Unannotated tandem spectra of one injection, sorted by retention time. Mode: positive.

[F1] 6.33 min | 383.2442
low [≤ 5 %]: [158.9938	161.0836	174.0758	194.1153	205.1008	215.1156	218.1278	230.1771	237.0765	247.1408	258.1397	273.1839	279.1274	285.1919	307.1751	325.2230	334.6896	337.0805	337.1984	356.2258	365.1662	365.2510	366.2310	374.7435	376.2357]
mid [5–25 %]: [374.2373	381.2309]
high [> 25 %]: [383.2430]

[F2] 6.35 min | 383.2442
low [≤ 5 %]: [144.9556	181.1617	183.0807	185.0486	187.0923	190.1141	194.1158	199.1192	205.1063	212.1203	233.1398	235.1300	255.1458	288.1840	290.1916	307.1508	311.9341	312.2083	319.1982	323.1947	346.7409	365.1675	381.2228]
mid [5–25 %]: [304.1806	365.2405	374.2375	374.7392]
high [> 25 %]: [383.2435]

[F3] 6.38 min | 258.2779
low [≤ 5 %]: [113.1306	121.1040	129.0917	138.9728	143.8959	152.9883	188.9836	189.1589	189.1861	198.9169	203.1243	203.7574	207.1805	213.9183	220.0781	224.0762	232.9271	234.0036	238.2762	240.2435	240.2743	251.0201	251.1336	254.9550	256.1673]
mid [5–25 %]: [256.2698]
high [> 25 %]: [256.2975	258.2784]

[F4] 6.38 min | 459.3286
mid [5–25 %]: [112.1125	136.0809	156.1507	177.1630	197.0490	223.1030	262.0782	278.9977	296.2819	365.1729	383.1566	399.1947	402.7217	411.8515	425.2803	433.2388	456.3699	457.2926]
high [> 25 %]: [459.3272]

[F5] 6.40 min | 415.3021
low [≤ 5 %]: [123.1222	167.0025	194.8981	202.1667	227.0624	235.1437	249.1034	255.8679	271.2268	275.1287	292.1205	297.1047	339.1629	346.2148	364.0632	369.1544	370.8783	372.8884	376.2589	380.9254	390.2896	408.2645	413.7845]
mid [5–25 %]: [247.0813	371.1628	381.1624	413.2664]
high [> 25 %]: [415.3029]

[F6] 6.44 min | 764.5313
mid [5–25 %]: [116.0515	123.1200	137.1324	163.1133	165.1609	171.0026	173.0937	213.2173	323.2160	392.2777	395.2121	395.2833	401.1614	404.1568	409.2543	435.1838	495.2658	517.2300	545.3820	681.3570	694.3074	726.4968	731.6002	743.5126	760.5062]
high [> 25 %]: [761.5121	762.5211	764.5364]

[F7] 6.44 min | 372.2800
high [> 25 %]: [99.0426	109.1067	142.9996	152.0641	163.0066	177.1338	178.9263	186.0157	207.0347	216.0515	273.1806	276.1592	306.2409	309.8214	324.1613	329.1976	345.1897	370.1722	372.2798]

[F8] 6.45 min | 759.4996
low [≤ 5 %]: [193.1016	262.1394	349.1948	383.3414	421.2672	465.0504	497.2964	560.6349	621.8189	659.2463	663.4193	696.4170]
mid [5–25 %]: [121.1010	265.1448	285.2397	324.1469	368.2562	650.3083	721.5216	725.4919	725.5294	739.5404	741.4910	743.4938	756.4347	757.4758	757.5367]
high [> 25 %]: [759.4982]

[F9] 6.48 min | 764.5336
mid [5–25 %]: [133.1069	151.1133	173.1329	212.1984	213.1998	290.1134	308.2294	312.2011	334.2325	345.2266	371.0803	381.0224	393.2282	449.2040	475.3477	523.3495	555.5898	673.8652	707.9937	713.5262	724.4845	729.2548	746.4937	760.5045	762.1531]
high [> 25 %]: [761.5158	762.5153	764.5362]

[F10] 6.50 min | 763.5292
low [≤ 5 %]: [354.8672	360.2603	361.1713	388.2789	447.3036	577.7956	605.4369	629.5705	643.8937	673.6277	743.5218]
mid [5–25 %]: [161.0937	378.2845	442.2457	496.2984	497.2832	526.3179	585.8465	651.3036	714.6130	747.5347	749.7347	760.5038	760.5784	761.3456]
high [> 25 %]: [759.4980	761.5109	763.5281]

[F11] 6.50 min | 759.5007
mid [5–25 %]: [145.0945	149.1040	157.0647	167.1054	184.0690	203.1725	271.1776	292.2191	297.2556	321.1689	367.2524	384.2928	402.3143	411.2349	439.3040	449.6935	549.3212	568.8459	605.4536	616.2777	623.2393	695.2778	696.9792	721.5343	741.4973	756.3434	757.4910]
high [> 25 %]: [759.4994]

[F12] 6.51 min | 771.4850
mid [5–25 %]: [145.0993	208.1187	231.1716	237.2236	245.9220	269.1298	274.1914	283.1787	286.2549	304.1512	312.8239	373.1766	417.1475	430.4097	431.1533	447.2784	464.4240	482.2461	493.7256	544.3134	556.7210	560.8110	570.8176	593.4390	617.0488	769.3525	769.4349]
high [> 25 %]: [771.4850]

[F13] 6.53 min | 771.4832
mid [5–25 %]: [129.0668	172.1183	193.1293	218.9516	235.1650	240.9164	257.1908	285.2389	286.2415	314.1454	325.1691	337.1864	345.9333	355.1860	367.3020	372.1585	382.2278	429.2626	440.3558	475.3608	488.8773	507.2838	563.3682	588.4653	607.0435	711.2863	756.8690]
high [> 25 %]: [771.4811]

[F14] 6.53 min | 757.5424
high [> 25 %]: [145.1233	151.0717	167.0874	170.0539	171.1119	201.1266	227.0804	240.9226	283.2394	413.2502	437.3289	455.2863	487.3734	536.2729	538.6215	549.3445	560.4371	650.4912	653.0115	701.4738	703.5035	705.9458	724.4899	740.5422	741.4926	744.5260	745.3759	755.4570]

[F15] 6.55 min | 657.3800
mid [5–25 %]: [132.0962	195.1426	214.1076	225.1709	228.1313	252.0776	252.1408	276.1658	285.2365	301.1493	314.8937	318.2047	407.1754	407.7338	429.1783	429.2503	468.8827	469.2770	473.3409	485.2711	516.7639	560.1498	607.4261	610.3138	611.2780	611.3370	645.9662]
high [> 25 %]: [657.3817]

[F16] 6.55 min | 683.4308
mid [5–25 %]: [106.0741	134.1077	139.0690	143.0890	155.0682	171.0624	176.9908	226.1187	241.1915	251.1273	301.1355	309.2717	326.2359	362.7921	384.3046	389.7432	413.2704	475.2524	478.1595	528.4052	568.7938	613.3588	614.4116	665.4726	680.3607	681.3311	681.3851]
high [> 25 %]: [683.4327]

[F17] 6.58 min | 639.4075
mid [5–25 %]: [173.0465	215.0926	228.1343	230.1107	243.1272	285.2446	285.2827	286.2451	288.1371	298.1382	301.1700	324.8677	349.0982	390.2581	393.2086	400.1615	436.7797	441.2209	456.3346	465.2137	474.3460	477.3678	480.8137	540.2164	561.3234	636.4578	637.8577]
high [> 25 %]: [639.4084]

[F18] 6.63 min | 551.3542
low [≤ 5 %]: [199.0938	454.2126	490.2162	491.1950	498.2546	513.1373	536.3054	545.3635]
mid [5–25 %]: [219.0724	252.9030	261.1061	291.0635	359.2110	391.2575	409.1578	416.0386	429.2091	462.2992	462.8514	463.0184	489.4673	492.2939	519.9937	526.9948	527.9860	528.4984	548.1186]
high [> 25 %]: [551.3572]

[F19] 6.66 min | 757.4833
mid [5–25 %]: [193.0160	212.2188	337.1755	500.9161	519.2781	576.4761	687.0839	694.4543	701.5372	741.5077]
high [> 25 %]: [193.2013	285.2457	319.1569	337.2961	340.1093	343.7528	365.2376	369.2118	461.2641	577.4466	605.4371	621.3478	629.2162	669.0948	696.7640	713.9324	755.4891	757.4824]

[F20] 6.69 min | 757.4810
high [> 25 %]: [149.1283	152.1132	159.0892	167.0308	175.0763	201.1611	233.1641	285.2372	329.2049	340.7262	364.1847	374.2348	405.1898	410.2213	451.2778	453.3053	465.0592	480.5127	490.9435	574.7285	577.4323	648.8275	649.4005	688.4514	737.3990	742.4953	743.5041	755.5563]

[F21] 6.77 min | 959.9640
mid [5–25 %]: [188.1227	219.0606	273.1511	292.1749	313.2770	318.6949	395.4734	409.2544	439.1915	442.5263	500.8181	503.2351	521.1665	636.4611	643.0811	692.8922	696.4226	701.8483	712.8054	737.2584	753.8552	764.6865	776.0108	884.1596	886.7181	957.5859	957.9924]
high [> 25 %]: [959.9650]

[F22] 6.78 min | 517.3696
low [≤ 5 %]: [152.9982	247.7482	263.0490	296.9023	317.2149	326.9553	349.1689	379.2918	404.2369	408.7191	410.2455	434.2627	438.2368	442.4886	445.1427	445.3989	450.2974	453.9581	472.1811	480.4766	499.4249	515.1816]
mid [5–25 %]: [223.0287	358.3062	387.1347	498.4927	515.3156]
high [> 25 %]: [517.3694]

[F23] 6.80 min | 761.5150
low [≤ 5 %]: [163.1133	165.0842	181.0947	234.1954	311.6985	363.2254	372.8615	392.2676	411.2383	414.2380	420.2713	425.8839	485.2624	501.3527	579.4331	604.4376	605.4462	623.3736	675.4940	725.5714	726.4977	744.5148]
mid [5–25 %]: [233.1519	725.4863	743.5030	757.4971]
high [> 25 %]: [759.4996	761.5158]

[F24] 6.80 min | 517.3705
low [≤ 5 %]: [165.1635	169.1013	173.1146	177.1285	191.0302	219.0459	240.1787	251.1052	252.0934	262.1459	351.6651	365.8350	369.6976	385.1791	409.1256	439.3208	451.2397	463.4553	470.1895	472.4839	480.4821	489.4717	491.1508	498.4824	514.4139	514.8112]
mid [5–25 %]: [515.3137]
high [> 25 %]: [517.3706]

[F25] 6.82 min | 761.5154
low [≤ 5 %]: [133.0839	195.1204	201.0165	243.9440	246.1436	337.2778	363.2147	377.0816	380.2381	411.2341	491.2742	502.3603	510.3366	512.7675	553.7899	576.3088	597.4020	649.3887	679.5295	725.4970	742.4939	743.5048	744.5062	757.4869	758.4821	759.3936]
mid [5–25 %]: [759.4993]
high [> 25 %]: [761.5166]

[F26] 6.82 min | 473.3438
low [≤ 5 %]: [105.0700	106.0741	123.1178	149.0845	159.0766	161.9309	197.1356	199.1865	212.1985	213.1999	246.7748	305.1532	313.2629	313.3311	330.2428	331.1794	334.2144	348.2991	360.2527	374.1747	382.6909	409.3429	420.9692	451.1889	455.1674	467.2592	471.7962]
high [> 25 %]: [473.3447]

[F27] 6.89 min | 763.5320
low [≤ 5 %]: [391.2141	646.4197	651.4092	652.4104	741.3982	745.5210	759.5049	760.5029	761.0243]
mid [5–25 %]: [761.5150]
high [> 25 %]: [763.5317]

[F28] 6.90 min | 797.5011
low [≤ 5 %]: [121.0988	172.1000	178.1338	183.0632	206.0765	220.0987	236.2222	241.1419	285.2419	342.6539	363.1522	406.2949	408.2403	470.2812	471.2893	586.7863	617.4362	629.6055	723.4349	735.3734	777.8191	793.4539	794.4738]
mid [5–25 %]: [351.2137	469.2755	569.2931	795.4863]
high [> 25 %]: [797.5000]

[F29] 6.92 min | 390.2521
low [≤ 5 %]: [95.0858	121.1032	161.1290	174.0800	179.1021	183.0844	192.0861	210.1265	245.1080	276.1724	295.1913	298.1828	304.1885	304.7000	325.1864	334.6900	347.1538	359.2558	373.2438	374.2472	382.2515]
mid [5–25 %]: [334.1902	365.1624	372.2413	381.2453	381.7491	383.1740]
high [> 25 %]: [390.2528]

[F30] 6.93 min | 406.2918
low [≤ 5 %]: [137.0415	173.0989	211.2486	222.9544	226.0498	229.0728	250.0844	270.1168	275.1546	302.1414	364.2074	375.1016	383.2635]
mid [5–25 %]: [144.0607	217.0767	238.0827	251.0948	269.1063	285.2467	293.1312	294.1821	330.1842	360.2500	361.2535	367.1802	368.1820	385.1864]
high [> 25 %]: [406.2920]

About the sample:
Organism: Cyanobacteria
Acquired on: maXis
Preparation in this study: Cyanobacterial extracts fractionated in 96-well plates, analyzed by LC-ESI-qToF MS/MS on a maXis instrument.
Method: LC-ESI-qToF MS/MS, maXis
Project: Cyanobacteria
